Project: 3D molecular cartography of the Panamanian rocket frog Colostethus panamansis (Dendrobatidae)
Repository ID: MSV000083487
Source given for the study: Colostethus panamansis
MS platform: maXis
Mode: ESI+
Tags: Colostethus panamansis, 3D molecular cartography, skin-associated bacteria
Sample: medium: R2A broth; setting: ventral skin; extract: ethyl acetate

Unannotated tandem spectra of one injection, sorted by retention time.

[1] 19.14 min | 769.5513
117.091, 25 | 133.087, 100 |
166.092, 20 | 175.098, 19 |
177.112, 85 | 188.102, 25 |
199.124, 19 | 221.137, 25 |
341.339, 27 | 769.547, 28

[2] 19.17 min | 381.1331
158.974, 4 | 237.133, 4 |
251.126, 3 | 267.093, 3 |
279.176, 3 | 291.165, 11 |
293.130, 3 | 323.153, 3 |
336.230, 10 | 381.131, 100

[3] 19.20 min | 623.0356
393.971, 19 | 413.975, 10 |
415.971, 9 | 455.990, 13 |
475.994, 17 | 477.990, 27 |
540.007, 75 | 541.009, 11 |
558.017, 22 | 623.033, 100

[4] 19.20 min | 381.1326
180.099, 8 | 199.076, 8 |
225.160, 12 | 234.113, 15 |
291.166, 34 | 295.145, 8 |
320.236, 10 | 336.228, 20 |
337.241, 8 | 381.130, 100

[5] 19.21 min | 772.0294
133.086, 100 | 175.095, 14 |
177.111, 83 | 188.103, 23 |
199.128, 13 | 221.139, 21 |
283.178, 28 | 341.341, 24 |
770.057, 19 | 772.026, 40

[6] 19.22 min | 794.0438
133.086, 82 | 144.077, 20 |
166.089, 24 | 177.112, 100 |
188.103, 35 | 221.139, 43 |
283.174, 21 | 341.339, 26 |
792.066, 21 | 794.036, 47

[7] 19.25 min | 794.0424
133.086, 100 | 144.077, 21 |
166.088, 41 | 177.112, 97 |
188.105, 29 | 210.115, 23 |
221.140, 31 | 791.560, 29 |
792.061, 21 | 794.035, 32

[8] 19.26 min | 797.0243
133.085, 36 | 177.115, 17 |
188.104, 21 | 210.114, 13 |
283.173, 11 | 333.193, 11 |
794.043, 22 | 794.536, 28 |
795.037, 12 | 797.021, 100

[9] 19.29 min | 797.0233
133.085, 11 | 166.092, 11 |
177.112, 15 | 188.103, 13 |
210.116, 12 | 377.219, 10 |
794.046, 14 | 794.549, 25 |
795.342, 15 | 797.020, 100

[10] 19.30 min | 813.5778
133.087, 100 | 166.089, 14 |
175.096, 18 | 177.111, 89 |
178.114, 17 | 188.105, 26 |
221.141, 30 | 265.168, 20 |
385.373, 17 | 813.578, 29

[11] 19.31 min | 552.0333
133.086, 63 | 166.092, 32 |
177.111, 100 | 188.103, 24 |
221.138, 22 | 333.187, 30 |
377.216, 37 | 421.235, 36 |
481.265, 19 | 525.280, 20

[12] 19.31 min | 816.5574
133.087, 81 | 146.093, 21 |
177.113, 100 | 188.102, 24 |
221.135, 25 | 232.132, 17 |
283.173, 24 | 813.576, 21 |
814.070, 18 | 816.549, 53

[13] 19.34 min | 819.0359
133.082, 14 | 177.111, 16 |
188.102, 15 | 221.138, 10 |
232.129, 10 | 336.255, 9 |
377.215, 12 | 816.049, 20 |
816.546, 25 | 819.035, 100

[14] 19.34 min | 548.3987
133.086, 100 | 177.111, 97 |
221.137, 27 | 239.146, 21 |
333.186, 25 | 377.215, 38 |
421.237, 21 | 485.346, 18 |
525.291, 26 | 546.484, 80

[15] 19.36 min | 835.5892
117.092, 15 | 133.085, 100 |
161.124, 23 | 166.091, 20 |
177.112, 60 | 210.115, 18 |
221.137, 43 | 377.213, 17 |
385.372, 24 | 835.583, 39

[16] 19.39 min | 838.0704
133.085, 100 | 177.112, 85 |
188.103, 30 | 210.118, 25 |
221.138, 31 | 254.143, 26 |
283.175, 30 | 341.342, 41 |
835.580, 45 | 838.063, 44

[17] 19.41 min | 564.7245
133.086, 100 | 166.090, 32 |
177.112, 96 | 188.104, 37 |
282.279, 29 | 283.173, 33 |
310.307, 46 | 333.187, 29 |
377.209, 31 | 421.244, 28

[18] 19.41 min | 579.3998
133.087, 99 | 144.078, 23 |
166.088, 37 | 177.111, 100 |
210.113, 15 | 221.139, 23 |
232.131, 17 | 283.174, 19 |
333.187, 17 | 377.209, 37

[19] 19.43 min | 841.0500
133.085, 20 | 177.115, 13 |
188.104, 11 | 254.140, 12 |
664.626, 34 | 682.631, 22 |
838.057, 16 | 838.569, 33 |
839.070, 11 | 841.043, 100

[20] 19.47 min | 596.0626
133.088, 99 | 144.076, 41 |
166.090, 40 | 177.111, 100 |
188.101, 71 | 210.118, 31 |
232.129, 35 | 283.173, 40 |
333.187, 32 | 377.217, 42

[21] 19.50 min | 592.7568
133.087, 100 | 144.076, 34 |
166.089, 64 | 177.113, 100 |
221.136, 39 | 310.311, 25 |
333.190, 35 | 377.214, 65 |
419.225, 28 | 481.264, 26

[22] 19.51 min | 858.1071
133.085, 83 | 166.093, 20 |
175.096, 26 | 177.113, 100 |
210.113, 20 | 221.142, 33 |
283.173, 18 | 309.190, 20 |
855.591, 25 | 858.095, 25

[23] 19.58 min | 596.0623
133.084, 91 | 144.075, 31 |
166.091, 54 | 177.113, 100 |
188.105, 32 | 221.139, 72 |
232.127, 36 | 283.176, 61 |
333.188, 34 | 377.218, 44

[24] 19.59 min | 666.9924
115.113, 53 | 117.091, 45 |
173.153, 100 | 175.128, 22 |
184.068, 17 | 231.196, 64 |
233.175, 34 | 369.259, 18 |
429.285, 17 | 665.342, 18

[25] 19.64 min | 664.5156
115.112, 50 | 117.089, 30 |
173.152, 100 | 174.154, 16 |
175.128, 17 | 214.157, 22 |
231.193, 60 | 233.175, 29 |
371.243, 13 | 429.283, 16

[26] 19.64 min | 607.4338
133.085, 100 | 144.078, 31 |
166.091, 23 | 177.111, 93 |
188.105, 51 | 210.117, 24 |
221.138, 27 | 265.165, 24 |
283.172, 26 | 377.209, 43

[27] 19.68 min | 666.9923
115.111, 27 | 117.091, 30 |
173.153, 100 | 175.133, 12 |
185.133, 11 | 214.158, 10 |
231.195, 45 | 233.176, 18 |
289.236, 10 | 337.108, 12

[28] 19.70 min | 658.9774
115.110, 26 | 117.091, 28 |
173.152, 100 | 174.156, 22 |
175.131, 31 | 233.176, 18 |
311.221, 23 | 337.106, 20 |
371.232, 21 | 445.310, 13

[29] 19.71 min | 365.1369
105.035, 18 | 123.043, 7 |
124.092, 7 | 149.063, 7 |
157.067, 7 | 244.115, 7 |
293.153, 7 | 322.171, 7 |
363.229, 7 | 365.135, 100

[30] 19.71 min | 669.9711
115.109, 7 | 173.155, 18 |
185.133, 3 | 214.156, 3 |
231.197, 7 | 232.198, 4 |
311.217, 3 | 337.104, 3 |
487.321, 3 | 669.967, 100

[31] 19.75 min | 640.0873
133.086, 100 | 144.078, 22 |
166.089, 33 | 177.112, 88 |
188.102, 56 | 210.117, 29 |
221.139, 31 | 283.176, 26 |
377.210, 34 | 421.243, 23

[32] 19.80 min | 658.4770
115.112, 28 | 117.094, 14 |
173.155, 38 | 175.135, 18 |
231.196, 28 | 233.168, 21 |
337.110, 12 | 656.079, 56 |
656.418, 100 | 656.748, 44

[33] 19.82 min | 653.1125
133.085, 24 | 144.079, 7 |
173.152, 8 | 177.111, 14 |
188.106, 9 | 210.115, 9 |
221.135, 7 | 337.106, 100 |
338.105, 18 | 377.214, 11

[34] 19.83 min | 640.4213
133.087, 75 | 144.077, 38 |
166.089, 87 | 177.114, 100 |
188.105, 56 | 210.112, 64 |
232.127, 51 | 333.191, 48 |
377.215, 94 | 419.222, 45

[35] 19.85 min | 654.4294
133.086, 62 | 166.088, 22 |
177.113, 41 | 188.103, 17 |
210.117, 13 | 221.140, 14 |
283.175, 14 | 337.105, 100 |
338.108, 37 | 377.217, 15

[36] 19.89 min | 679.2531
131.007, 7 | 337.103, 39 |
338.109, 9 | 365.134, 100 |
366.140, 14 | 367.150, 6 |
656.078, 11 | 656.435, 5 |
676.418, 4 | 677.499, 6

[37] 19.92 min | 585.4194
123.041, 8 | 171.125, 8 |
181.082, 10 | 193.083, 8 |
232.981, 8 | 237.110, 10 |
337.106, 12 | 583.266, 20 |
583.367, 15 | 585.416, 100

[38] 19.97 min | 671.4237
133.084, 28 | 144.075, 14 |
166.091, 10 | 177.115, 15 |
210.115, 16 | 254.142, 9 |
375.200, 9 | 615.424, 10 |
669.458, 30 | 671.423, 100

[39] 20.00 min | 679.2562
177.115, 13 | 251.126, 7 |
337.103, 35 | 365.134, 100 |
366.141, 32 | 367.144, 9 |
656.073, 11 | 656.420, 15 |
677.465, 12 | 677.497, 14

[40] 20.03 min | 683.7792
133.085, 92 | 144.077, 80 |
146.095, 37 | 177.113, 100 |
210.122, 71 | 221.136, 47 |
365.134, 44 | 366.138, 36 |
419.232, 38 | 681.278, 66

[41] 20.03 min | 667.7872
133.088, 91 | 146.092, 46 |
166.089, 50 | 177.112, 100 |
188.104, 52 | 377.214, 59 |
421.237, 56 | 463.254, 37 |
597.420, 44 | 664.461, 93

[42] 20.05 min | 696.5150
133.086, 51 | 166.090, 53 |
173.154, 100 | 177.117, 30 |
216.924, 38 | 231.197, 66 |
311.295, 33 | 429.284, 35 |
671.427, 32 | 693.478, 35

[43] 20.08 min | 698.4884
133.084, 3 | 173.151, 6 |
185.130, 3 | 210.118, 4 |
226.952, 2 | 231.196, 2 |
311.293, 3 | 421.234, 2 |
586.416, 2 | 698.486, 100

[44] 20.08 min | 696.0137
173.152, 100 | 174.158, 21 |
177.116, 24 | 216.928, 41 |
218.922, 24 | 226.950, 39 |
231.197, 54 | 670.758, 23 |
671.088, 26 | 671.761, 34

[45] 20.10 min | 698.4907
117.096, 1 | 144.074, 2 |
173.153, 5 | 177.113, 2 |
188.098, 1 | 226.952, 3 |
231.194, 3 | 254.142, 2 |
377.219, 1 | 698.485, 100

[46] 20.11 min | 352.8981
137.105, 30 | 146.999, 33 |
158.962, 100 | 179.057, 31 |
188.153, 39 | 226.949, 45 |
293.127, 36 | 295.151, 32 |
351.180, 55 | 351.232, 63

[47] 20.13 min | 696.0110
115.111, 50 | 133.086, 32 |
173.152, 50 | 177.112, 25 |
185.133, 32 | 214.158, 23 |
226.952, 100 | 231.195, 31 |
670.745, 27 | 671.086, 35

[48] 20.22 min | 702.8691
158.966, 22 | 226.951, 85 |
362.924, 13 | 698.989, 85 |
699.490, 100 | 699.993, 40 |
700.104, 29 | 700.442, 30 |
700.781, 17 | 701.094, 9

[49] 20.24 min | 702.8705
158.963, 22 | 226.950, 84 |
362.926, 17 | 698.985, 97 |
699.486, 100 | 699.986, 58 |
700.102, 33 | 700.437, 31 |
700.477, 23 | 700.767, 29

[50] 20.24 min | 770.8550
158.966, 10 | 216.918, 3 |
226.949, 100 | 227.955, 4 |
294.937, 5 | 362.925, 13 |
363.923, 2 | 377.235, 2 |
430.914, 13 | 498.903, 3

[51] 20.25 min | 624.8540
158.964, 8 | 216.924, 10 |
218.920, 3 | 226.951, 18 |
475.989, 4 | 477.987, 4 |
540.000, 9 | 541.005, 4 |
622.028, 100 | 623.028, 22

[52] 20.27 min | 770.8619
158.964, 20 | 200.950, 3 |
226.949, 100 | 242.920, 2 |
244.961, 2 | 251.031, 3 |
294.937, 5 | 362.926, 26 |
377.245, 2 | 430.909, 17

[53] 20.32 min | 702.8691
158.964, 35 | 226.951, 100 |
698.990, 83 | 699.488, 88 |
699.991, 50 | 700.095, 7 |
700.447, 22 | 700.503, 21 |
700.773, 14 | 701.102, 10

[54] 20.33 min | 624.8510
158.962, 3 | 216.925, 5 |
218.921, 4 | 226.952, 13 |
352.894, 3 | 354.894, 2 |
477.991, 3 | 540.010, 5 |
622.030, 100 | 623.036, 15

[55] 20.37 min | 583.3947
226.982, 7 | 242.931, 17 |
243.936, 8 | 251.029, 13 |
337.114, 18 | 378.242, 7 |
537.512, 7 | 537.556, 10 |
581.345, 7 | 583.398, 100

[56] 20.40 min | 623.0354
351.960, 16 | 393.973, 24 |
413.975, 17 | 415.973, 16 |
455.985, 15 | 475.994, 21 |
477.989, 32 | 540.005, 87 |
558.016, 30 | 623.031, 100

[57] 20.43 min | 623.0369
393.969, 24 | 413.974, 17 |
415.967, 11 | 455.988, 15 |
475.994, 17 | 477.988, 37 |
540.005, 82 | 541.007, 14 |
558.015, 28 | 623.031, 100

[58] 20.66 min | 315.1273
105.034, 28 | 106.042, 8 |
149.060, 100 | 149.088, 11 |
150.071, 8 | 166.086, 8 |
217.007, 8 | 240.044, 8 |
292.142, 8 | 304.113, 8

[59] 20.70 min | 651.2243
117.998, 5 | 133.088, 6 |
193.083, 5 | 271.318, 5 |
337.103, 100 | 338.108, 16 |
550.827, 5 | 556.585, 5 |
622.031, 12 | 622.312, 7

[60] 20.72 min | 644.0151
215.023, 8 | 430.735, 7 |
475.278, 7 | 537.722, 9 |
556.336, 7 | 602.028, 14 |
602.827, 8 | 621.082, 7 |
622.026, 22 | 644.007, 100

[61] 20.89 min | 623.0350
393.972, 26 | 413.978, 16 |
415.972, 13 | 455.986, 23 |
475.994, 23 | 477.990, 41 |
540.006, 91 | 541.010, 11 |
558.015, 29 | 623.032, 100

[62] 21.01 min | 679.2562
337.101, 35 | 338.103, 7 |
339.110, 7 | 365.134, 100 |
366.135, 11 | 416.066, 5 |
431.927, 6 | 458.734, 5 |
505.269, 6 | 622.024, 24
